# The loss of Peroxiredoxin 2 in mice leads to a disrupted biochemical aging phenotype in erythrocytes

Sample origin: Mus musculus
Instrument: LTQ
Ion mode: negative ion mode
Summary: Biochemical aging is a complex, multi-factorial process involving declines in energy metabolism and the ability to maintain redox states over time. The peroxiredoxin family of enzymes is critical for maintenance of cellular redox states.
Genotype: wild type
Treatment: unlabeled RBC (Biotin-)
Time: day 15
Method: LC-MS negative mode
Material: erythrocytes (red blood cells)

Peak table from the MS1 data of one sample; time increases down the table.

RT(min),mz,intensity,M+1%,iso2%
3.88,429.1,1.1e3,-,-
3.88,266.3,1.1e3,-,-
3.88,338.7,9.8e2,-,-
3.88,428.1,1.4e3,-,-
3.88,434.4,1.2e3,-,-
3.88,192.1,1.2e3,-,-
3.88,384.4,1.1e3,-,-
3.89,257.2,1.6e3,-,-
3.89,363.5,1.5e3,-,-
3.89,327.4,1.4e3,-,-
3.90,340.6,1.2e3,-,-
3.90,438.2,1.0e3,-,-
3.90,537.6,9.9e2,-,-
3.91,417.7,2.0e3,-,-
3.91,365.2,1.6e3,-,-
3.91,373.5,1.3e3,-,-
3.91,561.9,1.2e3,-,-
3.91,384.9,1.1e3,-,-
3.91,345.4,1.1e3,-,-
3.91,524.3,1.7e3,-,-
3.91,372.8,1.7e3,-,-
3.91,290.8,1.4e3,-,-
3.91,303.2,1.2e3,-,-
3.91,280.2,1.0e3,-,-
3.91,397.8,1.0e3,-,-
3.92,305.3,1.2e3,-,-
3.92,306.3,1.2e3,-,-
3.93,244.3,2.0e3,-,-
3.93,174.2,1.6e3,-,-
3.93,350.7,1.6e3,-,-
3.93,224.2,1.2e3,-,-
3.93,502.5,1.2e3,-,-
3.93,308.7,1.1e3,-,-
3.93,378.8,1.1e3,-,-
3.93,304.0,1.0e3,-,-
3.93,348.5,1.0e3,-,-
3.94,328.3,2.0e3,-,-
3.94,327.0,1.5e3,-,-
3.94,465.5,1.1e3,-,-
3.94,386.7,1.0e3,-,-
3.94,260.1,1.0e3,-,-
3.94,436.8,9.8e2,-,-
3.94,439.8,1.5e3,-,-
3.94,501.5,1.4e3,-,-
3.94,376.5,1.3e3,-,-
3.94,237.1,1.3e3,-,-
3.94,414.4,1.2e3,-,-
3.94,460.4,1.2e3,-,-
3.94,603.3,1.1e3,-,-
3.95,264.2,1.5e3,-,-
3.95,324.8,1.4e3,-,-
3.95,344.6,1.2e3,-,-
3.95,625.6,1.2e3,-,-
3.95,420.5,1.1e3,-,-
3.95,376.0,1.0e3,-,-
3.95,647.9,1.0e3,-,-
3.96,202.3,2.9e3,-,-
3.96,424.7,1.0e3,-,-
3.96,468.6,1.0e3,-,-
3.96,343.2,1.0e3,-,-
3.97,372.6,2.0e3,-,-
3.97,540.1,1.6e3,-,-
3.97,396.3,1.1e3,-,-
3.97,476.2,1.1e3,-,-
3.97,560.2,9.8e2,-,-
3.97,242.3,1.1e4,-,-
3.97,467.9,1.4e3,-,-
3.97,500.8,1.1e3,-,-
3.97,351.4,1.0e3,-,-
3.98,167.1,3.8e3,-,-
3.98,298.2,2.0e3,-,-
3.98,462.5,2.0e3,-,-
3.98,363.4,1.7e3,-,-
3.98,110.3,1.1e3,-,-
3.98,407.7,1.1e3,-,-
3.98,315.4,1.1e3,-,-
3.98,287.4,1.0e3,-,-
3.98,507.7,9.9e2,-,-
3.99,341.1,1.6e3,-,-
3.99,376.9,1.4e3,-,-
3.99,272.2,1.3e3,-,-
3.99,342.3,1.1e3,-,-
3.99,443.7,1.1e3,-,-
4.00,345.0,2.2e3,-,-
4.00,303.1,1.3e3,-,-
4.00,250.2,1.2e3,-,-
4.00,372.2,1.1e3,-,-
4.00,352.9,1.0e3,-,-
4.00,327.5,1.0e3,-,-
4.00,336.7,1.0e3,-,-
4.01,441.1,1.1e3,-,-
4.01,460.8,1.0e3,-,-
4.01,234.2,1.2e3,-,-
4.01,507.1,1.1e3,-,-
4.01,308.6,1.1e3,-,-
4.01,446.2,1.1e3,-,-
4.02,259.1,2.9e3,18,-
4.02,338.7,1.7e3,-,-
4.02,390.1,1.0e3,-,-
4.03,311.4,1.4e3,-,-
4.03,332.5,1.3e3,-,-
4.04,364.2,2.6e3,-,-
4.04,450.7,2.4e3,-,-
4.04,252.0,1.8e3,-,-
4.04,345.8,1.5e3,-,-
4.04,335.5,1.3e3,-,-
4.04,291.1,1.2e3,-,-
4.04,518.1,1.1e3,-,-
4.04,313.3,8.1e3,-,-
4.04,231.0,2.4e3,-,-
4.04,329.5,1.9e3,-,-
4.04,395.8,1.7e3,-,-
4.04,376.6,1.3e3,-,-
4.04,421.3,1.2e3,-,-
4.04,427.7,1.1e3,-,-
4.04,489.0,1.1e3,-,-
4.04,523.9,1.0e3,-,-
4.04,400.4,9.7e2,-,-
4.05,215.2,4.0e3,-,-
4.05,416.9,3.0e3,-,-
4.05,383.8,3.0e3,-,-
4.05,502.3,2.9e3,-,-
4.05,520.5,2.9e3,-,-
4.05,170.3,2.5e3,-,-
4.05,646.2,2.0e3,-,-
4.05,258.4,1.9e3,-,-
4.05,247.1,1.8e3,-,-
4.05,309.1,1.7e3,-,-
4.05,564.4,1.7e3,-,-
4.05,365.4,1.7e3,-,-
4.05,452.0,1.6e3,-,-
4.05,531.7,1.5e3,-,-
4.05,668.5,1.4e3,-,-
4.05,468.0,1.2e3,-,-
4.05,353.3,1.2e3,-,-
4.05,559.9,1.2e3,58,-
4.05,554.2,1.0e3,-,-
4.05,288.0,1.0e3,-,-
4.05,567.1,9.9e2,-,-
4.06,253.1,6.5e3,-,-
4.06,314.2,5.3e3,-,-
4.06,271.2,4.1e3,-,-
4.06,178.2,3.9e3,-,-
4.06,478.0,2.9e3,-,-
4.06,248.9,2.1e3,-,-
4.06,408.9,2.0e3,-,-
4.06,524.9,2.0e3,49,-
4.06,434.0,1.9e3,-,-
4.06,217.1,1.9e3,-,-
4.06,339.2,1.9e3,-,-
4.06,480.1,1.8e3,-,-
4.06,607.2,1.8e3,-,-
4.06,431.7,1.7e3,-,-
4.06,224.0,1.7e3,-,-
4.06,372.1,1.6e3,-,-
4.06,412.6,1.6e3,-,-
4.06,441.7,1.4e3,-,-
4.06,378.9,1.4e3,-,-
4.06,442.6,1.4e3,-,-
4.06,789.5,1.3e3,-,-
4.06,358.9,1.2e3,-,-
4.06,369.1,1.2e3,-,-
4.06,785.0,1.2e3,-,-
4.06,782.4,1.2e3,-,-
4.06,216.2,1.2e3,-,-
4.06,577.7,1.1e3,-,-
4.06,601.7,1.1e3,-,-
4.06,510.1,1.1e3,-,-
4.06,505.5,1.1e3,-,-
4.06,314.9,1.0e4,-,-
4.06,218.1,6.2e3,-,-
4.06,316.8,5.7e3,-,-
4.06,203.1,5.6e3,-,-
4.06,316.2,4.2e3,-,-
4.06,274.9,3.3e3,-,-
4.06,392.6,2.2e3,31,-
4.06,419.5,1.8e3,-,-
4.06,377.6,1.7e3,-,-
4.06,503.5,1.6e3,-,-
4.06,610.5,1.6e3,-,-
4.06,585.6,1.2e3,-,-
4.06,342.9,1.2e3,-,-
4.06,496.2,1.1e3,-,-
4.06,307.0,1.1e3,-,-
4.06,581.6,1.0e3,-,-
4.06,391.2,9.8e2,-,-
4.07,587.8,5.9e3,-,-
4.07,155.2,5.7e3,-,-
4.07,627.1,2.1e3,-,-
4.07,245.8,2.0e3,-,-
4.07,417.2,1.8e3,-,-
4.07,266.7,1.6e3,-,-
4.07,343.4,1.6e3,-,-
4.07,511.5,1.6e3,-,-
4.07,640.4,1.2e3,-,-
4.07,448.7,1.2e3,-,-
4.07,443.1,1.2e3,-,-
4.07,306.2,1.1e3,-,-
4.07,490.2,1.0e3,-,-
4.08,242.6,4.2e3,-,-
